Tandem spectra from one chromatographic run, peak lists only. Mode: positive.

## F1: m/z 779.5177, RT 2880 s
269.2502 7
287.2202 14
337.2830 6
339.2963 89
361.2776 58
441.3031 10
443.3571 5
475.4265 8
551.5061 7
625.5698 25
687.6395 18
697.6979 32
705.6036 25
719.5752 6
721.6061 14
723.6971 20
761.6010 100
762.5309 9

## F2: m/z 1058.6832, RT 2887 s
554.7071 10
560.4518 3
572.6166 100
574.4135 4
600.4615 5
732.0255 3
733.4889 3
734.7471 19
802.6859 3
818.6271 3
821.3313 4
878.7814 5
896.7426 30
983.7925 3
999.6144 5
1012.5338 3
1040.8210 10
1041.8257 5

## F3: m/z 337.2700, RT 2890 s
81.0383 8
83.1172 7
97.1155 10
109.0949 11
121.0289 8
123.0628 9
137.0402 7
147.1404 8
149.0923 9
151.0976 7
161.1058 12
163.0809 7
165.1673 16
175.1133 8
245.1815 100
247.3088 9
263.1998 40
319.3049 37

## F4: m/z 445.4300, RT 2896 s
119.0495 1
132.1386 100
203.1069 1
314.3422 34
325.2724 1
359.0280 2
387.3759 94
427.3580 10

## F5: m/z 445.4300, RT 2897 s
132.0507 17
139.1275 1
289.1809 2
314.3599 24
387.3855 100
388.1629 2
403.3168 2
427.4018 12
429.0658 11

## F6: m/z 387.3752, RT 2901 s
83.0952 2
97.0996 7
105.1022 16
109.1194 4
125.1390 2
137.1447 4
153.1852 2
249.2719 12
267.2914 100
268.1229 2
370.4038 2

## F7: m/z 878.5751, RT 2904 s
269.0851 6
286.9617 100
287.7240 6
305.1138 6
542.5189 3
615.7301 3
623.3795 8
679.5211 7
693.1759 5
716.7797 4
745.5397 5
773.7452 4
790.5822 5
818.7889 7
820.7183 9
847.5846 3
860.6614 32
861.7789 19

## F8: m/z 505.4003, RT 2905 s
213.1115 5
283.2234 7
284.2233 7
341.3524 8
357.2694 5
407.2934 5
419.2542 12
425.8940 5
430.4383 7
445.6550 5
447.4858 67
448.3360 11
460.5208 8
471.4295 6
486.3834 5
488.5478 100
489.5450 39
497.7787 20

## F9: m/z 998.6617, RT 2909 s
494.6593 27
512.6826 100
674.5011 28
686.5549 6
775.6947 4
817.7296 3
836.6133 54
837.6044 5
840.4070 4
921.2843 4
922.6583 4
923.8387 7
937.7360 4
940.2054 7
962.8148 9
968.7935 4
980.7823 22
982.0454 4

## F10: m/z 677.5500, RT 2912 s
125.0000 1
184.0736 100
185.0773 29
186.0780 13

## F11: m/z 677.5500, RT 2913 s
184.0308 100
185.0105 34
186.0375 17
536.6958 1
555.4352 2
621.3319 2
659.6035 19
660.4836 1

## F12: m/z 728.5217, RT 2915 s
184.0275 100
339.3152 4
364.3766 2
390.2795 14
476.4369 1
485.3922 5
545.5310 1
547.5844 2
587.6227 2
668.5955 5
669.5300 7
670.5138 4
693.6272 1
697.1423 1
709.8104 2
710.6830 8
711.6628 8

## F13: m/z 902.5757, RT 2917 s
287.0476 24
455.2629 6
546.2612 7
659.3885 5
717.7340 11
758.8020 6
761.5315 11
782.8590 5
815.6630 12
817.6357 100
842.5294 7
843.9518 6
844.7356 7
868.5211 6
870.8387 7
883.9281 7
884.7985 44
885.7704 16

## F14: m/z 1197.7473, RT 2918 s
444.4725 48
717.5345 55
817.4447 40
833.7235 70
843.3081 40
859.5105 41
863.8826 45
874.7604 90
971.5531 39
1037.9921 39
1056.9268 51
1096.2476 44
1112.2201 74
1139.6714 42
1153.9246 86
1176.3778 100
1178.8475 83
1180.2451 43

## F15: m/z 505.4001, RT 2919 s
155.9472 9
159.9880 9
187.1893 11
213.8498 11
234.2553 9
288.2038 13
305.2331 12
343.1431 12
365.3612 9
401.2032 13
418.5132 8
431.2192 14
447.7084 9
448.5220 15
468.8649 21
487.6502 100
488.4684 33
497.0090 8

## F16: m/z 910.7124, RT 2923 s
267.2037 4
285.0595 4
526.4341 4
575.5596 100
576.5210 4
626.6530 5
648.7919 9
650.6324 15
660.4935 4
713.5723 5
809.5800 5
823.6396 6
851.7218 4
852.7411 9
874.6830 4
892.0780 5
892.7849 17
893.7570 20

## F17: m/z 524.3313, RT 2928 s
117.1340 15
167.1552 12
195.2041 6
207.1503 18
221.1127 36
233.2243 8
235.1596 6
268.2512 7
311.1815 22
325.2162 19
339.3560 5
351.2663 9
402.3289 7
429.2455 100
451.3611 5
464.4625 5
506.3962 88
507.3293 65

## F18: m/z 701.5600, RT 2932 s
184.0706 100
185.1265 2
517.6520 1
518.5607 3
641.5547 5
642.5297 30
643.5716 4
683.6473 15

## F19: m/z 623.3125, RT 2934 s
137.1597 1
151.0549 1
249.2555 4
267.2385 60
321.9951 40
323.1032 1
371.0442 6
415.2177 2
547.5924 1
563.5525 2
567.4694 10
578.6169 1
602.9521 1
604.5082 9
605.7194 36
606.3224 100
606.9587 3

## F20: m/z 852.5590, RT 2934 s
287.0349 7
470.2966 7
496.3205 26
498.2787 7
645.7356 8
649.3745 6
667.6577 7
737.7621 100
739.4335 7
765.6033 8
778.5953 11
792.2802 18
793.4792 41
794.4625 8
799.8289 10
816.6187 9
834.5693 65
835.7141 19

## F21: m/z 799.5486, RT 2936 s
136.9396 3
184.0735 100
185.0773 11
223.9713 3
289.7125 2
330.0892 2
339.2898 4
406.7001 2
443.1861 2
457.2027 3
461.2000 6
475.2138 5
501.6720 2
580.5808 2
616.5010 7
627.5385 12
645.5485 2
683.8289 2

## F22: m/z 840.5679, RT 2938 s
184.1025 19
227.2427 17
463.2706 59
476.4536 15
485.3335 38
500.3452 13
501.3571 31
502.2895 36
633.6718 19
655.6626 100
725.7865 20
753.6721 26
755.6704 14
766.5206 15
781.6655 58
782.6779 27
822.6338 74
823.6241 34

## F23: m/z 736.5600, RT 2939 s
184.0606 100
185.1873 19
186.0531 8
207.2130 9
475.3798 12
550.5740 15
551.6569 87
595.7654 14
601.6116 14
636.1614 9
638.5999 9
676.6772 8
677.4957 30
678.5829 55
693.9052 13
701.7974 11
718.6464 70
719.6068 47

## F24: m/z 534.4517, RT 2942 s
296.2823 10
386.3786 7
441.3820 5
444.1424 5
446.3807 6
447.3969 8
461.4000 10
474.6609 11
476.3922 6
479.2912 18
490.5572 7
498.3564 5
499.4293 14
504.5956 7
506.5493 5
516.4877 100
517.3632 43
524.7191 5

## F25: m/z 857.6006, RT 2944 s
265.0046 4
282.9905 90
284.0068 3
481.3091 8
493.4761 3
495.3796 10
497.4286 4
519.3641 9
521.4097 3
575.6762 42
576.4312 2
597.5793 100
601.4000 2
615.6995 10
639.6340 1
672.9492 2
799.7180 1
839.6714 17

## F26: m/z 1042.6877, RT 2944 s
498.4528 1
538.7101 18
555.9160 3
556.6071 100
557.6765 3
716.9720 1
718.5665 32
719.4053 1
729.7489 1
862.7794 1
879.9615 10
880.7511 47
881.6042 2
998.7552 1
1006.7949 1
1014.4302 1
1024.7760 19
1042.6774 9

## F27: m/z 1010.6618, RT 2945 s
506.5280 26
510.5026 5
524.5682 15
589.8274 5
617.4489 5
639.7249 5
668.8524 7
746.4447 7
762.7211 6
830.8099 5
832.7036 7
848.9037 5
939.1676 6
950.8508 10
966.6282 8
968.1456 12
975.6923 5
992.8508 100

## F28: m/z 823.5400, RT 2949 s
120.9663 100
184.0736 15
195.0027 12
339.2904 41
340.2934 57
341.2961 28
363.2902 36
364.2933 44
365.2972 28
385.2724 13
386.2755 20
387.2781 13
459.2480 33
460.2527 42
461.2546 29
483.2487 27
484.2527 52
485.2556 39

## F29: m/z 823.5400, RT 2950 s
339.2765 7
361.2858 5
365.4091 5
385.2832 5
386.2471 6
457.4673 12
458.2571 13
459.2669 49
460.2623 52
461.2572 40
483.2819 55
484.2635 100
485.3144 90
486.4065 17
487.3194 14
651.5323 5
678.5814 8
805.6017 50

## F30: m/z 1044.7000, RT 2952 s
539.6354 8
540.7100 4
556.5885 39
557.5925 49
558.5872 45
718.8696 7
719.7014 10
720.6420 17
880.8943 11
882.0487 26
882.7449 100
883.7001 31
1008.9581 3
1026.7262 14
1027.9130 4

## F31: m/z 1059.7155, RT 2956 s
298.2666 28
315.0674 29
463.2647 37
498.1928 34
499.2230 45
553.7335 31
571.4679 30
641.8105 38
770.4526 28
897.7800 97
973.4838 26
983.8783 34
996.9833 27
999.7721 31
1000.6431 34
1025.1036 27
1041.9774 100
1044.0956 31

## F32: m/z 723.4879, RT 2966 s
104.1074 1
106.9002 1
109.1011 1
125.0001 4
133.0871 2
144.1303 1
146.9819 44
184.0736 88
185.0772 11
186.0782 4
262.2559 1
405.1190 1
500.4830 9
518.5017 1
535.2953 2
540.4759 100
664.4661 7
719.7094 1

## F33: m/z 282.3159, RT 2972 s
109.1191 4
137.1290 8
142.1360 3
149.1404 3
184.1913 3
195.2513 3
206.1368 3
208.2040 3
212.1985 11
221.2205 3
222.1252 7
236.1473 4
240.2920 5
246.2156 4
247.2852 56
248.1799 4
264.1666 43
265.2433 100

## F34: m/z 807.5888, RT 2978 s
184.0330 42
459.3188 17
469.2973 57
495.4269 23
564.4928 20
619.6082 25
620.5262 43
647.5206 44
648.5092 100
649.5182 43
665.5781 23
675.6238 20
676.5582 34
677.6116 63
693.5411 30
748.5812 26
761.6898 39
789.6306 53

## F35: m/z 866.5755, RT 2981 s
286.9916 20
485.2257 17
489.3727 14
552.7177 13
553.6490 21
585.3904 12
659.6099 17
681.6904 29
735.7500 17
751.6533 21
768.6825 20
779.7438 22
789.7247 13
806.6205 19
807.7021 27
808.7062 22
848.7629 100
849.6030 44

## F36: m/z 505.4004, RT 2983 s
118.1410 10
198.2102 17
271.0681 14
301.2488 13
308.2620 12
329.1117 14
361.4014 13
379.4327 15
394.1432 11
405.4301 9
447.3410 10
460.4165 9
469.6614 22
483.2144 17
487.4539 100
488.3568 50
496.3573 16
496.9877 12

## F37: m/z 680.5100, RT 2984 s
124.9999 2
184.0735 100
185.0772 27
186.0779 14

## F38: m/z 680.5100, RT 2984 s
183.9993 100
185.0714 29
186.0051 15
445.4750 2
470.4848 1
622.4848 2
624.4582 1
662.5685 2
663.5769 2

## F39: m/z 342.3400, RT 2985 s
102.0909 1
223.0489 1
282.3158 100

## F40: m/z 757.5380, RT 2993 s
95.0855 4
97.1017 3
98.9845 3
109.1015 3
112.1204 3
121.1019 3
135.1170 4
155.0104 25
184.0735 100
185.0777 13
195.0029 10
224.2461 2
247.2431 4
265.2524 9
339.2901 48
438.3877 2
565.5811 2
603.6581 2

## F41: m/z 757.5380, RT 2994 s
184.1365 7
262.0950 2
265.2656 5
281.1162 6
339.3114 100
419.3562 10
429.1115 4
503.1588 6
529.5206 2
585.6331 2
603.4913 3
665.5477 2
683.6471 10
697.4177 2
698.6544 5
699.6113 3
739.5833 78
740.5465 2

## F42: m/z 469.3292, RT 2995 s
329.2063 97
338.3934 13
409.4208 13
450.4594 19
451.5374 100
452.4033 62

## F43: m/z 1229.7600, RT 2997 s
334.3384 19
464.8229 9
575.0685 10
588.9927 8
649.4870 9
773.6875 10
864.3121 9
909.2452 11
938.7914 100
952.8198 11
1066.8197 12
1083.9127 16
1154.1868 14
1155.7390 26
1157.5082 11
1161.1724 8
1170.9622 15
1211.9127 40

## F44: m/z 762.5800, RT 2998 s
184.0340 100
184.9875 22
186.0843 4
484.4465 3
505.2966 3
506.2335 4
522.4839 2
575.6887 5
576.6505 4
577.5630 68
603.7208 4
604.8605 2
621.6919 28
700.6901 2
702.7892 3
704.6467 56
744.6862 21
745.6956 3

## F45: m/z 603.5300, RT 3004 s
135.1525 5
149.1667 8
247.2325 26
265.2354 100
266.2224 6
313.3563 6
320.3838 6
321.3052 45
339.2935 13
340.3166 15
341.3276 11
345.2927 6
346.3694 8
347.3340 5
529.5571 32
547.5201 7
585.5270 37
586.5605 11

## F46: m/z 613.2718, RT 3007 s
239.1738 33
239.9980 1
339.9733 21
355.1247 2
356.0988 4
357.1555 4
358.0653 5
579.9735 1
593.6009 1
594.6978 7
596.1586 100

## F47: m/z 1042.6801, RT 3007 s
498.3285 5
511.1898 4
520.5208 3
536.5850 2
537.5344 8
538.6129 17
555.5803 3
556.5681 70
645.9272 3
700.8169 5
718.7378 16
728.6703 6
729.8666 3
839.4564 2
861.7026 5
862.9037 10
880.6206 42
1024.7585 100

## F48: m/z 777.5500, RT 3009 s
184.0858 81
185.0948 8
339.3354 37
341.3741 32
420.4332 7
523.5560 8
592.7318 13
594.6190 6
664.5510 8
679.6655 15
703.6062 7
717.6888 19
718.5905 7
719.6964 16
741.6980 20
759.6652 100
760.7274 28
768.7487 6

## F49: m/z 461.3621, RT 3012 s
83.0525 11
85.0696 35
99.0759 40
141.0721 81
148.9222 8
155.0866 36
167.0197 7
239.2333 5
287.7874 5
289.0316 72
303.0936 71
307.1573 100
321.1800 90
341.3551 6
403.2253 5
405.3798 6
443.4040 30
444.2803 8

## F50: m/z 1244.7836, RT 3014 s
518.5287 59
527.3555 63
553.7015 54
555.6342 32
637.7292 72
705.7101 32
731.6667 53
844.5371 77
917.9963 36
933.6134 36
1046.0533 34
1049.8956 43
1058.8972 63
1167.4946 56
1183.2246 34
1184.9351 100
1209.0001 64
1226.7795 56

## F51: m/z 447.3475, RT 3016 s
85.1096 13
99.1342 12
141.0833 55
148.9834 8
167.1098 2
287.0851 1
287.8434 2
289.1358 100
289.7996 4
306.3446 2
307.1757 21
429.5031 2

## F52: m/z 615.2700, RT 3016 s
239.2643 21
340.1149 3
341.0868 1
342.0791 9
343.2025 1
357.2616 1
358.1103 2
416.4419 1
503.5655 1
554.5956 1
579.5939 1
596.3684 3
597.0051 2
598.1611 100
598.7899 4

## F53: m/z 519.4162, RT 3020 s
263.2627 4
264.3025 100
265.2618 97
266.2627 4
272.3094 9
311.2513 15
323.1506 5
413.3454 5
415.2557 4
445.3729 5
459.4299 6
461.4956 10
463.4251 10
473.5451 8
483.5094 5
491.5575 7
501.4833 100
502.4480 24

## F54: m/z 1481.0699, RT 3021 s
319.8952 24
507.0158 71
811.3156 30
879.0984 38
924.9741 36
944.3624 66
1004.1594 28
1118.2925 33
1194.6342 28
1199.0139 22
1213.0793 27
1233.0635 100
1275.7147 29
1342.6018 40
1421.1228 71
1460.2097 23
1463.1282 64
1464.2377 40

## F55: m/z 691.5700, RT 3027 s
98.9844 1
104.1074 1
125.0001 5
184.0737 100
185.0774 28
186.0780 12

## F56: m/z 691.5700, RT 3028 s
184.0308 100
185.0052 32
186.0104 13
672.7412 2
673.6464 18
674.4343 1

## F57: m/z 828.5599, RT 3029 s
183.9918 39
420.8411 4
472.2729 12
473.2579 4
474.4355 4
490.5254 6
540.6743 6
632.4169 4
643.8007 13
674.5610 5
743.6467 6
754.5365 29
768.6012 9
770.6580 5
784.7579 6
810.6041 100
811.5853 20
817.5046 5

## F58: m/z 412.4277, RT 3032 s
171.0067 13
189.0155 33
205.1171 8
270.9641 12
277.9287 9
298.2978 8
301.1422 100
326.1938 9
352.3911 9
366.3695 10
394.4026 46

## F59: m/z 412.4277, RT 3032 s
125.1619 3
156.1166 4
191.1983 2
299.3149 4
301.1380 18
311.3542 2
313.1451 2
339.4091 2
342.2541 4
354.3563 3
355.2760 3
366.4466 20
368.2669 2
371.2761 3
377.4416 16
380.3608 6
394.3880 100
395.3574 31

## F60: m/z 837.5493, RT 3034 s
339.3532 18
481.3573 17
485.3450 14
499.3542 95
524.9169 19
577.5750 35
652.6375 81
705.6639 38
706.6860 97
761.6379 19
763.6244 26
777.7104 41
778.8367 26
779.8715 21
801.7269 19
805.8861 17
819.5898 100
820.6873 39

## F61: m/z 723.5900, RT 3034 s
125.0001 2
184.0736 100
185.0773 23
186.0780 11
540.4757 3
664.4685 5

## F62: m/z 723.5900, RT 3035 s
184.0654 100
185.0518 28
186.0619 9
664.5627 14
665.5254 1
704.6958 4
705.6671 8
706.6595 3

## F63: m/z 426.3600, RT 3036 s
107.0190 65
123.0156 6
124.0425 4
135.0107 23
136.0422 21
137.0044 60
170.1006 9
270.2859 8
273.3138 6
342.2447 6
367.3039 4
368.4462 9
370.3222 13
391.4816 9
396.4574 5
397.4839 5
408.4018 100
409.4385 47

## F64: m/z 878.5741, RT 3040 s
271.1911 8
299.1180 9
301.0222 12
339.2605 100
561.5460 9
578.6410 14
618.6267 11
736.6345 9
745.7480 9
748.6428 9
802.6382 15
818.8698 14
819.8638 14
843.6306 16
860.8286 91
861.7572 48
862.6191 9
869.2850 19

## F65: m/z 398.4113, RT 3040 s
93.1253 19
102.0922 24
126.8962 20
165.9383 20
189.8610 20
263.0611 22
275.9254 17
295.6772 23
307.1676 19
349.6862 20
351.8114 19
368.3890 39
370.4059 84
380.3893 100

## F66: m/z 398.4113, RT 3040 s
199.0354 18
227.1853 4
295.2020 4
298.2370 3
299.1586 100
300.2422 7
325.2074 3
342.3892 3
345.3841 3
353.4259 4
354.4275 3
356.4272 4
357.3588 4
362.3705 6
368.4201 8
371.3788 6
380.3555 49
381.3158 25

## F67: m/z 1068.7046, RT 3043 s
498.4881 1
505.9811 2
564.5845 18
582.6250 100
583.8372 4
726.8573 2
743.2461 2
744.6637 34
798.5745 1
802.6079 1
904.2228 1
906.6616 52
938.5763 1
991.8655 2
1010.8544 2
1036.8744 1
1050.7732 11
1051.5724 4

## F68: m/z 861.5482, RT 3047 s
283.0165 55
284.1326 23
285.0679 15
519.6554 19
536.5380 7
537.6556 16
577.7488 6
578.5825 6
579.6657 31
599.7002 9
600.6873 9
601.6036 50
619.6793 6
676.7898 7
699.6410 12
730.6350 100
843.6064 21
844.7185 8

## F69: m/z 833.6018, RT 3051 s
184.0409 13
281.0272 8
282.9991 14
339.3131 12
355.1735 37
356.1125 35
357.1514 9
495.3441 100
634.6395 9
648.7322 9
673.7137 12
674.6201 38
675.6172 17
703.4943 12
775.1190 9
787.7615 21
815.7107 79
816.7555 17

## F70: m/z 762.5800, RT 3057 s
184.1049 99
185.2096 19
186.0689 10
283.0710 4
394.1689 11
502.9773 3
577.0076 10
577.6340 100
621.7106 12
675.5796 3
685.5442 3
702.9193 4
703.8279 4
704.7213 48
727.3627 6
744.1525 7
744.7847 24
745.7341 11

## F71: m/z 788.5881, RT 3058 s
184.0578 89
185.0042 7
186.1204 3
450.4026 3
522.5903 3
524.5497 2
601.7181 4
602.6540 8
603.6251 100
647.8284 3
673.0582 2
690.7861 3
728.5864 4
729.8196 2
730.7280 32
732.3724 6
770.7352 13
771.7377 4

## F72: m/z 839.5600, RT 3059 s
93.9566 6
95.8831 5
98.8687 6
99.0990 7
104.8906 6
106.8982 8
184.0735 100
185.0772 12
256.2888 6
339.2871 9
441.4397 6
475.2132 17
483.2164 13
501.2259 16
520.2474 7
621.0980 8
724.5775 16
830.9009 6

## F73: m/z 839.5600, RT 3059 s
184.1557 7
457.1879 8
475.3647 72
483.2822 59
501.2539 100
654.8520 5
664.8120 5
707.9662 4
721.6232 6
724.6285 17
745.7346 8
762.5326 4
763.6996 4
781.6915 17
783.5177 7
786.6504 8
821.7231 51
822.7887 4

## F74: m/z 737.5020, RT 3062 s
183.9921 93
185.0926 21
282.3281 9
551.6421 19
552.6377 100
569.5081 9
596.6624 33
639.6463 14
661.7092 10
667.3383 9
677.5925 15
679.5458 50
680.3309 12
693.7305 10
701.5431 9
718.7439 13
719.6971 91
720.5931 11

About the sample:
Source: Homo sapiens
Instrument: LTQ Orbitrap Velos
Material: primary human airway epithelial cells
Method: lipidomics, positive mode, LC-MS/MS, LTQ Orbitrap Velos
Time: 48 h
Treatment: icMERS-CoV infection
Extract: MPLEx chloroform/methanol, lipid phase
Study: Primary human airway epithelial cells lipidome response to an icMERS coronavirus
